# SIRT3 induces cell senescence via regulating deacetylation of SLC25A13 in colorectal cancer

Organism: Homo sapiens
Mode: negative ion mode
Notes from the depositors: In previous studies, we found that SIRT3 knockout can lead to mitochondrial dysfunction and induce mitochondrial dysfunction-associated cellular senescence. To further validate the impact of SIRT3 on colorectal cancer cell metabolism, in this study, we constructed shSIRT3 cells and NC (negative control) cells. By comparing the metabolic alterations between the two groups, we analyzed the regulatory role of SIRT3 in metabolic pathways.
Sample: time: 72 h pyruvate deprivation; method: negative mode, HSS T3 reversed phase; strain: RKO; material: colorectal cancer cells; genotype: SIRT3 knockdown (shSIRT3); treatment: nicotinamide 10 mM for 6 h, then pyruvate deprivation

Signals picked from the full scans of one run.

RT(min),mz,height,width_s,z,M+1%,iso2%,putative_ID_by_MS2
1.87,96.9582,5.0e6,5,-,-,-,
1.87,630.1096,4.4e6,15,1,23,-,
1.94,243.0609,1.1e7,20,1,10,-,Pseudouridine; C9H12N2O6 [M-H]-
1.95,128.0334,2.4e7,13,-,-,-,
2.03,404.0419,3.7e6,17,1,14,11,
2.03,358.9864,2.3e6,37,-,-,-,
2.05,635.1395,7.6e6,14,1,26,12,
2.05,272.0876,5.4e6,14,1,11,-,
2.05,359.9944,3.6e6,24,1,15,38,
2.05,147.0280,2.8e6,9,1,9,-,
2.06,306.0752,3.8e8,16,1,11,4,
2.06,613.1577,3.3e7,10,1,26,9,
2.06,338.0649,1.1e7,14,1,10,2,
2.06,667.0757,4.1e6,13,1,25,41,
2.08,666.0687,5.1e6,14,-,-,-,
2.10,231.0608,3.9e6,12,1,10,-,
2.13,135.0293,2.8e6,4,-,-,-,
2.16,89.0226,4.4e7,4,-,-,-,
2.18,96.9677,4.2e6,7,-,-,-,
2.18,96.9582,4.0e6,11,-,-,-,
2.20,162.8372,2.2e6,18,-,-,-,
2.21,88.9861,1.4e7,34,-,-,-,
2.28,136.0327,6.0e6,5,-,-,-,
2.28,92.0235,2.5e6,5,-,-,-,
2.31,346.0543,7.2e6,16,1,10,2,
2.31,518.0829,2.5e6,29,1,20,-,
2.31,115.0017,2.4e6,4,-,-,-,
2.34,136.0326,7.6e6,5,-,-,-,
2.34,96.9677,4.0e6,10,-,-,-,
2.36,96.9582,3.2e6,5,-,-,-,
2.38,191.0180,1.3e7,13,1,7,1,
2.44,135.0293,1.7e8,13,-,-,-,
2.54,96.9677,3.6e6,12,-,-,-,
2.56,628.0533,5.3e6,75,-,-,-,
2.57,92.0235,5.4e6,6,1,5,-,
2.59,135.0293,2.4e8,11,1,6,-,
2.59,128.0334,8.7e7,15,1,6,1,
2.59,264.0726,1.4e7,12,1,11,1,
2.59,171.0061,3.9e6,24,-,-,-,
2.59,136.0264,3.6e6,19,1,8,-,
2.61,633.0308,2.2e6,64,-,-,-,
2.64,92.0235,5.1e6,7,1,6,-,
2.64,160.0597,3.4e6,14,1,8,-,
2.66,115.0018,6.0e6,14,1,5,-,
2.69,88.9861,1.8e7,37,-,-,-,
2.71,89.0225,3.8e7,18,-,-,-,
2.71,112.9837,2.4e6,35,-,-,-,
2.74,96.9677,3.1e6,38,-,-,-,
2.82,362.0493,7.2e6,22,1,11,3,
2.91,347.0383,5.6e6,29,1,11,-,
3.02,117.0174,4.1e7,20,1,5,1,
3.02,88.9861,2.0e7,6,-,-,-,
3.04,606.0722,1.3e8,88,1,20,5,
3.04,658.9830,4.2e6,89,-,-,-,
3.12,188.0548,2.8e6,15,1,10,-,
3.17,88.9861,2.0e7,21,-,-,-,
3.22,276.0163,3.8e6,24,1,8,18,
3.27,89.0225,3.5e7,30,1,4,-,
3.34,323.0271,2.5e6,43,-,-,-,
3.44,180.0649,7.5e6,19,1,9,-,
3.46,96.9677,2.2e6,24,-,-,-,
3.47,130.0490,5.5e6,26,1,8,-,
3.69,111.0180,3.7e6,20,-,-,-,
3.71,88.9861,1.7e7,6,-,-,-,
3.77,89.0225,3.2e7,34,-,-,-,
3.77,87.0069,4.8e6,9,-,-,-,
3.81,111.0180,4.6e6,8,-,-,-,
3.82,611.1420,1.2e7,21,1,25,10,
3.84,88.9861,1.9e7,15,-,-,-,
3.91,111.0180,4.7e6,5,-,-,-,
3.91,403.9020,2.9e6,40,-,-,-,
3.96,405.8989,2.5e6,39,-,-,-,
3.96,311.0483,2.5e6,25,-,-,-,
3.97,342.9854,7.4e6,25,1,11,-,
3.97,110.0228,2.8e6,21,1,6,-,
3.97,546.6008,2.2e6,20,2,37,-,
3.99,111.0180,5.5e6,17,-,-,-,
3.99,341.0374,2.8e6,44,1,11,-,
4.01,88.9861,1.9e7,16,-,-,-,
4.02,243.0609,1.7e8,25,1,10,1,
4.02,289.0665,1.0e8,24,1,11,2,
4.02,306.0566,3.2e7,56,1,9,-,
4.02,279.0376,2.5e7,32,1,11,32,
4.02,387.9830,6.4e6,39,-,-,-,
4.02,540.0407,4.1e6,16,1,25,6,
4.02,383.9886,2.2e6,28,-,-,-,
4.04,333.0561,4.7e6,24,1,13,-,
4.04,388.9910,2.2e6,25,-,-,-,
4.05,333.0925,2.2e6,29,1,14,-,
4.17,89.0226,2.2e7,5,-,-,-,
4.17,320.0907,4.1e6,18,1,13,5,
4.34,88.9862,1.7e7,11,-,-,-,
4.40,164.0560,2.7e6,14,1,7,-,
4.49,88.9862,1.8e7,5,-,-,-,
4.62,87.0069,5.0e6,248,-,-,-,
4.64,318.0751,2.5e6,20,-,-,-,
4.69,88.9862,1.9e7,16,-,-,-,
4.81,214.8784,2.5e6,71,-,-,-,
4.82,89.0225,2.4e7,17,-,-,-,
4.91,88.9862,2.0e7,8,-,-,-,
4.91,89.0226,2.0e7,5,-,-,-,
5.21,128.0334,3.7e6,23,-,-,-,
5.26,89.0225,2.2e7,30,-,-,-,
5.28,88.9862,2.2e7,9,-,-,-,
5.33,88.9862,1.5e7,4,-,-,-,
5.34,662.0993,2.9e6,23,1,24,-,
5.46,88.9861,1.9e7,8,-,-,-,
5.55,306.0752,3.3e6,19,1,11,5,
5.55,338.0650,3.0e6,17,1,13,5,
5.56,611.1423,9.1e7,17,1,25,10,
5.56,665.0609,8.4e6,19,1,34,34,
5.58,664.0531,3.8e6,22,-,-,-,
5.68,88.9862,2.2e7,12,-,-,-,
5.80,89.0225,2.1e7,22,-,-,-,
5.83,146.9367,2.3e6,112,1,3,-,
5.96,88.9862,2.2e7,10,-,-,-,
6.03,89.0225,2.1e7,20,-,-,-,
6.05,146.9367,2.4e6,15,1,4,-,
6.08,88.9862,2.3e7,10,-,-,-,
6.22,282.0832,1.1e7,22,-,-,-,C10H12N5O5-
6.37,190.9268,1.1e7,227,-,-,-,
6.44,214.8785,2.4e6,136,-,-,-,
6.44,241.8976,2.3e6,98,-,-,-,
6.50,146.9367,2.4e6,16,-,-,-,
6.54,383.1128,3.8e6,20,1,15,-,S-adenosylhomocysteine; C14H20N6O5S [M-H]-
6.59,88.9862,2.2e7,15,-,-,-,
6.69,103.9183,2.1e6,31,-,-,-,
6.82,88.9862,2.4e7,14,-,-,-,
6.82,89.0225,2.0e7,7,-,-,-,
6.87,146.9367,2.4e6,15,-,-,-,
7.01,88.9862,2.4e7,10,-,-,-,
7.13,231.9303,3.3e6,236,-,-,-,
7.33,103.9183,2.1e6,20,-,-,-,
7.36,112.9837,3.3e6,46,1,2,-,
7.36,146.9367,2.4e6,13,1,3,-,
7.43,88.9862,2.3e7,4,-,-,-,
7.45,146.9367,2.2e6,6,-,-,-,
7.45,103.9183,2.2e6,26,-,-,-,
7.60,88.9862,2.1e7,4,-,-,-,
7.75,88.9862,2.1e7,4,-,-,-,
7.80,88.9862,2.6e7,16,1,2,1,
7.90,307.8547,2.8e6,141,1,4,28,
7.91,207.9296,6.5e6,233,-,-,-,
7.95,89.0225,2.0e7,21,1,4,-,
7.95,235.9247,1.0e7,137,1,4,-,
7.98,128.0334,5.5e6,149,-,-,-,
8.00,267.0724,3.6e8,4,1,11,1,
8.00,535.1523,4.3e7,3,1,23,4,C20H23N8O10-
8.00,611.1789,1.8e7,3,1,23,-,C21H27N10O12-
8.00,565.1736,1.5e7,3,1,22,3,C20H25N10O10-
8.00,848.2651,3.8e6,3,-,-,-,
8.00,303.0490,3.5e6,4,1,9,29,
8.00,743.1839,2.8e6,6,1,32,-,
8.00,360.0862,2.6e6,3,-,-,-,
8.00,534.1683,2.5e6,3,-,-,-,
8.00,775.1466,2.4e6,4,1,31,-,
8.00,345.0784,2.4e6,5,-,-,-,
8.00,312.0938,2.3e6,8,1,15,-,
8.01,282.0832,1.6e8,4,1,11,-,C10H12N5O5-
8.01,550.1632,5.8e7,3,1,24,4,
8.01,283.0672,5.4e7,3,1,11,1,
8.01,818.2428,1.5e7,3,1,39,-,
8.01,833.2539,1.0e7,3,1,33,-,
8.01,306.0752,1.0e7,5,1,14,4,
8.01,135.0291,9.7e6,4,1,6,-,
8.01,328.0885,9.6e6,4,1,14,-,C11H14N5O7-
8.01,596.1683,9.5e6,3,1,25,6,
8.01,251.0774,7.7e6,3,1,12,-,
8.01,579.0248,6.5e6,12,1,19,-,Uridine 5'-diphosphoglucuronic acid; C15H22N2O18P2 [M-H]-
8.01,566.1575,6.4e6,3,1,20,-,
8.01,347.0383,5.2e6,4,1,10,-,C10H12N4O8P-
8.01,551.1467,5.0e6,3,1,23,-,
8.01,362.0493,4.6e6,4,1,11,-,
8.01,266.0885,4.5e6,5,1,25,-,
8.01,268.0694,4.2e6,3,-,-,-,
8.01,525.1567,3.6e6,3,-,-,-,
8.01,150.0401,3.5e6,3,-,-,-,
8.01,803.2316,3.4e6,3,-,-,-,
8.01,318.0597,3.0e6,4,-,-,-,
8.01,601.1505,2.9e6,3,1,22,30,
8.01,630.1289,2.7e6,3,-,-,-,
8.01,151.0241,2.6e6,3,-,-,-,
8.01,564.1785,2.4e6,4,-,-,-,
8.01,367.0991,2.4e6,4,-,-,-,
8.02,257.0768,1.8e7,4,1,10,-,
8.02,303.0821,1.2e7,4,1,11,-,
8.02,320.0721,8.2e6,4,1,11,-,
8.02,296.0987,7.6e6,3,1,14,-,
8.02,491.0915,5.7e6,4,1,15,-,
8.02,293.0534,3.4e6,4,1,12,33,
8.02,457.1558,3.0e6,3,-,-,-,C18H25N4O10-
8.02,530.0830,2.3e6,4,-,-,-,
8.02,495.0998,2.2e6,4,-,-,-,
8.04,348.0857,1.6e7,5,1,15,4,
8.04,392.1117,9.3e6,4,1,16,-,
8.04,662.1548,8.9e6,4,1,26,14,
8.04,378.1324,5.5e6,4,1,15,-,
8.04,200.0549,4.9e6,3,1,9,-,C8H10NO5-
8.04,432.1064,3.5e6,4,1,17,-,
8.04,281.0880,3.5e6,3,-,-,-,
